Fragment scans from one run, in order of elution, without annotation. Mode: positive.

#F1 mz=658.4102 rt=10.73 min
<pre>
133.0796 -> I=78.8
258.1605 -> I=75.0
267.1653 -> I=68.8
273.0954 -> I=87.5
284.1732 -> I=61.3
292.1086 -> I=72.5
302.1722 -> I=66.3
309.2037 -> I=76.3
317.6970 -> I=80.0
345.0910 -> I=68.8
347.1125 -> I=66.3
357.1398 -> I=86.3
359.1858 -> I=66.3
371.2345 -> I=76.3
383.0953 -> I=95.0
391.2288 -> I=88.8
397.2624 -> I=77.5
415.1552 -> I=67.5
415.2560 -> I=100.0
421.1451 -> I=66.3
442.2566 -> I=62.5
448.8359 -> I=61.3
459.2762 -> I=83.8
459.3858 -> I=67.5
514.1542 -> I=82.5
522.1437 -> I=81.3
559.3249 -> I=77.5
656.3449 -> I=71.3
</pre>

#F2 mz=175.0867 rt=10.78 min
<pre>
50.0077 -> I=21.5
91.0504 -> I=39.8
93.0380 -> I=26.2
100.9805 -> I=18.3
103.0505 -> I=52.3
104.0460 -> I=100.0
105.0486 -> I=46.6
107.0715 -> I=25.7
116.0464 -> I=48.2
117.0483 -> I=34.0
118.0558 -> I=48.7
121.0709 -> I=22.0
125.0560 -> I=20.9
128.0461 -> I=15.2
128.1225 -> I=20.4
129.0456 -> I=29.8
130.0825 -> I=25.1
131.0573 -> I=63.9
132.0642 -> I=81.2
133.0625 -> I=35.1
135.0611 -> I=19.9
145.0922 -> I=34.0
146.0840 -> I=17.8
147.0954 -> I=56.5
148.1102 -> I=28.8
153.9048 -> I=20.9
160.0979 -> I=20.4
175.0832 -> I=90.0
</pre>

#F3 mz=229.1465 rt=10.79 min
<pre>
96.0630 -> I=39.7
97.0066 -> I=31.4
99.0245 -> I=27.3
103.0489 -> I=23.1
104.0564 -> I=24.8
105.0723 -> I=35.5
108.0660 -> I=24.0
110.0582 -> I=30.6
113.0346 -> I=29.8
114.0874 -> I=21.5
115.0508 -> I=59.5
116.0662 -> I=48.8
117.0583 -> I=33.9
118.0618 -> I=39.7
119.0742 -> I=43.8
128.0623 -> I=46.3
129.0657 -> I=21.5
130.0676 -> I=62.8
131.0168 -> I=5.0
132.0745 -> I=39.7
136.0987 -> I=15.7
141.0623 -> I=24.0
143.0698 -> I=42.1
147.1761 -> I=28.9
167.0673 -> I=30.6
172.0412 -> I=30.6
229.1455 -> I=100.0
</pre>

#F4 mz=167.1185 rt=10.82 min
<pre>
85.0312 -> I=18.0
93.0615 -> I=14.1
96.0415 -> I=22.0
106.0687 -> I=17.7
107.1162 -> I=3.5
108.0732 -> I=12.9
109.0732 -> I=100.0
110.9738 -> I=12.9
111.0430 -> I=14.9
114.1038 -> I=8.2
115.0530 -> I=21.6
125.0690 -> I=12.9
133.0675 -> I=11.8
138.0672 -> I=4.3
139.0578 -> I=19.2
140.1140 -> I=12.9
</pre>

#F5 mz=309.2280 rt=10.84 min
<pre>
93.0634 -> I=43.6
94.0442 -> I=37.4
103.0655 -> I=58.5
106.0818 -> I=29.3
107.0526 -> I=51.7
110.0389 -> I=100.0
116.0421 -> I=27.9
129.0543 -> I=45.6
130.0611 -> I=54.4
134.0487 -> I=28.6
154.0636 -> I=34.7
179.1217 -> I=28.6
220.0933 -> I=26.5
261.0858 -> I=40.8
262.1155 -> I=27.9
266.1525 -> I=29.9
267.0565 -> I=25.8
272.0944 -> I=61.2
274.0780 -> I=36.7
275.0938 -> I=27.2
277.0934 -> I=39.5
280.1114 -> I=27.2
293.0835 -> I=61.2
293.1595 -> I=45.6
294.1212 -> I=29.3
297.1329 -> I=28.6
298.2725 -> I=34.7
299.1409 -> I=29.3
</pre>

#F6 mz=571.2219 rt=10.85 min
<pre>
130.0636 -> I=14.1
260.1162 -> I=2.9
270.0974 -> I=2.5
271.0952 -> I=2.3
284.1196 -> I=16.1
285.1264 -> I=5.5
288.1124 -> I=100.0
289.1146 -> I=16.2
296.1133 -> I=3.2
298.1319 -> I=3.3
569.1775 -> I=2.0
571.2143 -> I=5.4
</pre>

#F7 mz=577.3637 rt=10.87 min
<pre>
103.0880 -> I=28.5
124.0790 -> I=47.1
129.0475 -> I=29.7
269.1118 -> I=39.0
287.0837 -> I=57.6
290.0981 -> I=37.8
292.0765 -> I=44.2
299.1236 -> I=51.2
309.0734 -> I=30.8
313.1248 -> I=34.9
319.1278 -> I=42.5
343.1238 -> I=40.7
344.1278 -> I=56.4
348.1492 -> I=32.0
349.1446 -> I=30.2
355.1231 -> I=33.2
360.0955 -> I=29.1
398.3507 -> I=95.3
399.3495 -> I=34.9
439.1539 -> I=34.3
458.1871 -> I=29.7
469.3504 -> I=51.2
489.2658 -> I=29.7
558.3770 -> I=33.2
559.3751 -> I=100.0
560.4053 -> I=40.1
574.3787 -> I=59.3
575.3171 -> I=36.0
</pre>

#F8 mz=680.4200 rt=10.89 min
<pre>
101.0536 -> I=29.4
105.0310 -> I=33.9
130.0544 -> I=29.9
288.1339 -> I=28.2
289.1033 -> I=31.6
290.0901 -> I=44.1
295.1125 -> I=32.8
296.1081 -> I=31.6
303.0797 -> I=35.6
316.0638 -> I=27.1
337.1172 -> I=28.2
361.0775 -> I=100.0
362.1230 -> I=46.9
368.1227 -> I=36.7
371.2267 -> I=40.7
379.1442 -> I=57.1
380.1157 -> I=59.9
382.1806 -> I=27.7
384.1692 -> I=36.2
394.1258 -> I=32.2
398.1250 -> I=33.3
402.1311 -> I=29.9
414.3417 -> I=78.0
416.2620 -> I=28.2
450.1415 -> I=37.8
451.1720 -> I=50.8
643.2347 -> I=29.9
664.2571 -> I=28.8
</pre>

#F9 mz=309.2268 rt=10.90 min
<pre>
103.0506 -> I=100.0
107.0930 -> I=25.3
110.0708 -> I=29.1
115.0497 -> I=36.7
117.0791 -> I=48.7
121.0554 -> I=24.7
126.0322 -> I=31.0
130.0570 -> I=26.6
132.0732 -> I=39.9
136.0706 -> I=27.8
142.1101 -> I=26.6
152.0446 -> I=27.2
178.0618 -> I=27.2
189.1275 -> I=26.6
262.0809 -> I=24.7
268.0811 -> I=26.0
274.0828 -> I=57.0
275.0797 -> I=35.5
277.1353 -> I=26.0
283.1308 -> I=25.3
290.2302 -> I=26.6
291.0887 -> I=25.3
292.2108 -> I=33.5
296.1182 -> I=39.2
298.1237 -> I=68.4
304.0644 -> I=27.8
306.1036 -> I=31.0
307.1939 -> I=41.8
</pre>

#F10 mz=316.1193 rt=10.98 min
<pre>
93.0513 -> I=3.4
97.0098 -> I=6.1
98.0050 -> I=7.8
99.0222 -> I=22.5
105.0638 -> I=3.2
110.0636 -> I=3.3
125.9620 -> I=2.3
126.0367 -> I=100.0
127.0416 -> I=13.5
128.0277 -> I=7.3
130.0627 -> I=5.9
134.0624 -> I=2.1
143.0740 -> I=2.7
158.0685 -> I=2.2
282.1349 -> I=2.0
298.1328 -> I=7.8
299.1145 -> I=5.3
314.1830 -> I=4.5
</pre>

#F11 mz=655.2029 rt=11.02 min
<pre>
255.1026 -> I=2.6
281.0928 -> I=4.6
282.1051 -> I=85.3
283.1061 -> I=25.4
284.1100 -> I=3.0
300.1163 -> I=12.5
306.1045 -> I=4.1
310.0928 -> I=2.5
328.1045 -> I=100.0
329.1135 -> I=22.9
330.1124 -> I=2.4
653.3684 -> I=2.2
</pre>

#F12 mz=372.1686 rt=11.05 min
<pre>
284.1181 -> I=100.0
285.1218 -> I=26.2
286.1247 -> I=3.5
372.1707 -> I=76.9
</pre>

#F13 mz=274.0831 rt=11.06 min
<pre>
96.0391 -> I=41.7
100.0685 -> I=100.0
105.0629 -> I=49.0
107.0642 -> I=35.4
109.0719 -> I=25.0
115.0638 -> I=21.9
116.0466 -> I=36.5
118.0567 -> I=39.6
128.0401 -> I=17.7
129.0713 -> I=56.2
129.9140 -> I=25.0
131.0525 -> I=33.3
143.0651 -> I=43.7
149.1505 -> I=37.5
150.0690 -> I=43.7
197.9490 -> I=43.7
200.1305 -> I=43.7
243.1425 -> I=37.5
253.0596 -> I=30.2
255.0727 -> I=28.1
256.0842 -> I=91.7
257.1307 -> I=16.7
257.1834 -> I=18.7
260.0632 -> I=56.2
269.8345 -> I=17.7
271.0801 -> I=39.6
271.7628 -> I=16.7
272.1124 -> I=35.4
</pre>

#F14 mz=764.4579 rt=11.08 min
<pre>
120.0465 -> I=2.5
274.1048 -> I=1.6
282.0992 -> I=9.9
283.0963 -> I=1.8
284.1129 -> I=2.4
289.1391 -> I=2.2
300.1053 -> I=2.1
306.1165 -> I=20.9
307.1066 -> I=1.7
312.1163 -> I=1.6
323.0979 -> I=1.5
328.1062 -> I=23.3
329.1069 -> I=5.1
330.1072 -> I=2.9
332.1133 -> I=1.8
338.1250 -> I=2.6
343.1529 -> I=1.6
350.0834 -> I=1.8
372.1699 -> I=3.4
398.3161 -> I=1.5
416.1044 -> I=1.5
416.3696 -> I=1.8
437.1564 -> I=1.6
441.1724 -> I=1.7
460.3297 -> I=2.7
552.7863 -> I=1.7
762.5089 -> I=1.6
764.4539 -> I=100.0
</pre>

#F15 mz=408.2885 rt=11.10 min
<pre>
91.0502 -> I=0.7
98.0895 -> I=0.6
105.0692 -> I=2.4
107.0795 -> I=1.4
117.0665 -> I=0.9
120.0793 -> I=11.3
121.0907 -> I=2.6
122.0960 -> I=1.6
124.0782 -> I=0.6
130.0710 -> I=0.6
134.0947 -> I=3.1
162.0962 -> I=0.7
406.2211 -> I=0.5
408.2900 -> I=100.0
</pre>

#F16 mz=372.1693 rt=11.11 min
<pre>
284.1185 -> I=100.0
285.1200 -> I=24.1
286.1278 -> I=3.2
372.1696 -> I=83.1
</pre>

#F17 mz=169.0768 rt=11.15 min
<pre>
89.0327 -> I=9.9
90.0442 -> I=7.1
97.0549 -> I=6.6
105.0623 -> I=4.1
111.8942 -> I=5.1
114.8524 -> I=2.7
115.0524 -> I=100.0
116.0581 -> I=14.7
117.0522 -> I=5.2
136.0759 -> I=4.2
140.0552 -> I=8.4
141.0498 -> I=4.8
169.0778 -> I=21.6
</pre>

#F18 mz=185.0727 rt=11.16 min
<pre>
89.0312 -> I=7.7
101.0346 -> I=5.6
102.0464 -> I=18.3
103.0520 -> I=39.4
104.0460 -> I=13.2
104.8732 -> I=2.6
113.0380 -> I=100.0
114.0326 -> I=29.5
114.1467 -> I=3.8
115.0484 -> I=34.8
116.0604 -> I=6.7
118.0348 -> I=6.5
128.0369 -> I=7.7
130.0681 -> I=37.6
139.0417 -> I=11.2
139.8693 -> I=5.6
139.9375 -> I=2.4
140.0433 -> I=47.4
141.0550 -> I=29.8
141.1539 -> I=2.7
145.9372 -> I=2.9
157.1261 -> I=2.1
158.0567 -> I=5.7
161.1833 -> I=4.0
163.0491 -> I=2.4
166.9837 -> I=3.0
167.0675 -> I=20.3
168.8192 -> I=2.7
</pre>

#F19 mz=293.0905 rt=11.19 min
<pre>
94.0624 -> I=2.2
101.0578 -> I=1.1
102.0531 -> I=1.6
103.0511 -> I=1.1
105.0649 -> I=1.7
118.0569 -> I=1.2
124.0449 -> I=1.2
130.0645 -> I=2.6
132.0439 -> I=1.3
133.0714 -> I=1.1
137.0505 -> I=0.9
145.0812 -> I=0.9
162.0534 -> I=1.1
177.0596 -> I=0.9
203.0780 -> I=1.2
235.0560 -> I=1.1
260.0602 -> I=8.2
261.0650 -> I=3.5
274.0951 -> I=1.1
274.2166 -> I=1.1
275.0811 -> I=20.7
276.0841 -> I=3.4
277.1247 -> I=1.9
278.0618 -> I=2.9
284.1209 -> I=1.8
291.1210 -> I=1.5
291.2288 -> I=1.0
293.0930 -> I=100.0
</pre>

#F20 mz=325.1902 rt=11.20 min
<pre>
116.0682 -> I=0.9
117.0852 -> I=2.9
118.0621 -> I=1.9
128.0563 -> I=1.0
132.0427 -> I=1.5
137.0633 -> I=0.9
163.0520 -> I=1.1
252.0847 -> I=1.0
253.0678 -> I=1.0
254.0835 -> I=1.0
255.0933 -> I=10.6
263.0865 -> I=1.1
279.1700 -> I=1.3
280.0936 -> I=4.9
280.1920 -> I=1.0
281.0947 -> I=26.1
282.1047 -> I=30.3
286.0669 -> I=0.9
287.0894 -> I=2.1
300.1131 -> I=23.2
305.2431 -> I=0.9
307.1772 -> I=6.6
308.1860 -> I=4.7
309.1569 -> I=2.2
309.2141 -> I=2.4
310.1091 -> I=1.4
323.1803 -> I=1.9
325.1905 -> I=100.0
</pre>

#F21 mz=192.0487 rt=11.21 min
<pre>
91.0514 -> I=9.8
92.0473 -> I=4.7
102.0449 -> I=25.3
103.0508 -> I=87.9
104.0452 -> I=8.5
105.0669 -> I=15.3
106.0888 -> I=7.2
107.0499 -> I=100.0
108.0484 -> I=8.3
108.8684 -> I=4.5
116.0538 -> I=10.8
117.0783 -> I=13.0
119.0655 -> I=8.5
121.0057 -> I=9.3
121.0783 -> I=8.1
123.0267 -> I=10.0
128.0562 -> I=9.1
129.0675 -> I=5.1
130.0633 -> I=23.1
131.0656 -> I=5.9
133.0156 -> I=4.9
134.0461 -> I=10.6
137.0271 -> I=12.3
147.0086 -> I=8.3
161.0056 -> I=5.3
172.0238 -> I=10.2
173.1720 -> I=4.7
174.0373 -> I=28.0
</pre>

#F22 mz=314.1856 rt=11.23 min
<pre>
96.0300 -> I=10.7
109.0561 -> I=10.0
109.1266 -> I=10.3
116.0583 -> I=16.9
120.0452 -> I=100.0
124.0447 -> I=10.7
126.0356 -> I=10.5
130.0652 -> I=26.5
132.0774 -> I=10.0
133.0448 -> I=11.9
136.1031 -> I=11.7
140.0436 -> I=10.0
145.0773 -> I=13.1
146.0794 -> I=19.6
149.1041 -> I=10.5
151.0449 -> I=12.6
158.0758 -> I=11.5
166.1139 -> I=13.1
255.0812 -> I=11.0
258.1871 -> I=10.7
264.1688 -> I=10.5
284.0905 -> I=12.4
286.1957 -> I=27.2
295.1322 -> I=20.5
296.1157 -> I=16.5
297.1112 -> I=15.7
307.1300 -> I=12.4
312.1342 -> I=38.7
</pre>

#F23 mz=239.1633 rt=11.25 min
<pre>
102.0405 -> I=4.3
105.0423 -> I=4.7
114.0438 -> I=4.0
115.0545 -> I=47.9
116.0545 -> I=5.2
119.0479 -> I=2.4
127.0493 -> I=3.4
128.0578 -> I=10.5
129.0575 -> I=8.7
130.0625 -> I=11.8
131.0683 -> I=2.2
140.0458 -> I=9.0
141.0608 -> I=9.1
142.0625 -> I=5.9
144.0448 -> I=3.0
154.0666 -> I=100.0
155.0714 -> I=55.0
156.0763 -> I=8.9
168.0753 -> I=2.1
169.0773 -> I=3.3
181.0789 -> I=45.9
182.0875 -> I=62.0
183.0942 -> I=8.2
195.0943 -> I=8.8
</pre>

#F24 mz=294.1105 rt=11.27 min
<pre>
102.0458 -> I=0.9
103.0494 -> I=0.6
107.0483 -> I=23.0
108.0454 -> I=2.4
115.0531 -> I=5.8
116.0573 -> I=1.9
117.0590 -> I=5.6
118.0637 -> I=0.8
121.0448 -> I=0.7
128.0487 -> I=1.4
130.0654 -> I=5.3
132.0768 -> I=3.0
142.0616 -> I=1.9
143.0727 -> I=9.6
144.0870 -> I=1.2
156.0804 -> I=0.5
160.0801 -> I=1.5
257.1177 -> I=0.5
260.0502 -> I=0.9
264.0999 -> I=1.0
275.0866 -> I=3.1
276.0851 -> I=0.8
277.1013 -> I=1.2
278.0779 -> I=0.7
278.1711 -> I=0.7
278.3076 -> I=0.7
287.0685 -> I=0.5
294.1116 -> I=100.0
</pre>

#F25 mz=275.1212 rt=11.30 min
<pre>
103.0518 -> I=10.5
104.0495 -> I=2.8
105.0415 -> I=2.2
115.0534 -> I=2.7
116.0465 -> I=5.3
117.0538 -> I=5.6
128.0458 -> I=2.3
129.0507 -> I=2.8
130.0638 -> I=19.3
146.0570 -> I=2.2
255.0931 -> I=8.9
256.0948 -> I=9.5
257.1024 -> I=5.8
271.0851 -> I=6.2
272.0992 -> I=2.2
273.1028 -> I=100.0
275.1173 -> I=61.4
</pre>

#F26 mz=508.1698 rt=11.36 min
<pre>
95.0072 -> I=6.8
144.0462 -> I=4.1
256.1122 -> I=3.2
257.0727 -> I=3.3
266.1123 -> I=3.2
274.0959 -> I=4.0
275.0977 -> I=5.0
280.0978 -> I=4.8
309.0987 -> I=5.2
323.0731 -> I=3.6
344.1356 -> I=4.2
349.1340 -> I=3.1
351.1621 -> I=3.5
382.1446 -> I=4.3
385.1233 -> I=5.0
394.1377 -> I=3.8
396.1535 -> I=4.9
397.1259 -> I=3.3
412.1356 -> I=11.2
413.1443 -> I=5.3
438.1143 -> I=3.4
440.1420 -> I=5.3
441.1466 -> I=3.9
475.1261 -> I=3.9
490.1400 -> I=4.1
505.1621 -> I=4.9
506.2498 -> I=6.7
508.1657 -> I=100.0
</pre>

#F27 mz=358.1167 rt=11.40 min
<pre>
107.0573 -> I=6.9
130.0623 -> I=19.9
143.0680 -> I=11.9
242.0758 -> I=7.9
269.0928 -> I=45.5
270.0903 -> I=8.2
271.0910 -> I=22.3
274.0942 -> I=11.1
280.0923 -> I=12.5
281.0889 -> I=17.5
282.1096 -> I=10.0
296.0874 -> I=55.1
297.0898 -> I=73.2
309.0998 -> I=7.6
312.1133 -> I=100.0
313.1162 -> I=16.5
314.1351 -> I=7.6
316.1029 -> I=9.9
322.0842 -> I=8.9
324.1023 -> I=7.5
339.1017 -> I=8.0
339.1991 -> I=7.5
340.1142 -> I=10.7
341.0964 -> I=8.0
343.0988 -> I=38.0
344.1103 -> I=16.4
345.0926 -> I=8.6
356.1803 -> I=12.0
</pre>

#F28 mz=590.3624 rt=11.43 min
<pre>
130.0585 -> I=8.0
255.1038 -> I=5.0
270.0873 -> I=9.1
271.2102 -> I=5.0
274.1121 -> I=7.8
294.1110 -> I=6.7
299.1490 -> I=10.7
329.1419 -> I=5.0
351.1299 -> I=5.6
353.4138 -> I=6.1
354.3009 -> I=5.1
365.0990 -> I=6.7
366.3268 -> I=14.4
380.3307 -> I=42.3
381.3557 -> I=10.5
398.3486 -> I=18.4
399.1594 -> I=7.3
399.3428 -> I=11.5
425.1799 -> I=5.1
427.2517 -> I=5.2
433.1259 -> I=5.3
440.1193 -> I=5.7
441.2734 -> I=5.1
571.2102 -> I=5.5
573.1996 -> I=5.4
588.2108 -> I=6.1
588.3481 -> I=15.9
590.3648 -> I=100.0
</pre>

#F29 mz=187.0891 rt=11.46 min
<pre>
89.0396 -> I=33.0
91.0669 -> I=96.1
103.9816 -> I=13.6
104.0433 -> I=32.0
106.0757 -> I=41.7
106.8786 -> I=10.7
117.0523 -> I=30.1
128.0540 -> I=100.0
128.9695 -> I=16.5
144.1289 -> I=41.7
145.0824 -> I=80.6
159.0794 -> I=15.5
160.9198 -> I=6.8
</pre>

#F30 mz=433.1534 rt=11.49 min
<pre>
98.0915 -> I=0.9
103.0555 -> I=0.5
115.0524 -> I=0.9
130.0643 -> I=15.9
131.0687 -> I=1.7
143.0765 -> I=1.1
154.0678 -> I=1.4
158.0636 -> I=0.8
159.0659 -> I=0.5
248.1094 -> I=5.0
249.1149 -> I=1.0
276.0988 -> I=0.7
281.1093 -> I=1.2
282.1153 -> I=1.0
283.1255 -> I=2.0
284.1219 -> I=1.0
303.2489 -> I=0.5
359.1091 -> I=0.7
430.3350 -> I=4.2
431.1539 -> I=1.2
431.3338 -> I=14.7
433.1546 -> I=100.0
</pre>

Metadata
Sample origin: Bacteria (unidentified marine isolate)
MS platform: micrOTOF-Q II
Method: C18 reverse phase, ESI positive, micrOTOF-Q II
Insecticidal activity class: C
Medium: A1 liquid medium
Material: bacterial culture extract
Extract: ethyl acetate
Title: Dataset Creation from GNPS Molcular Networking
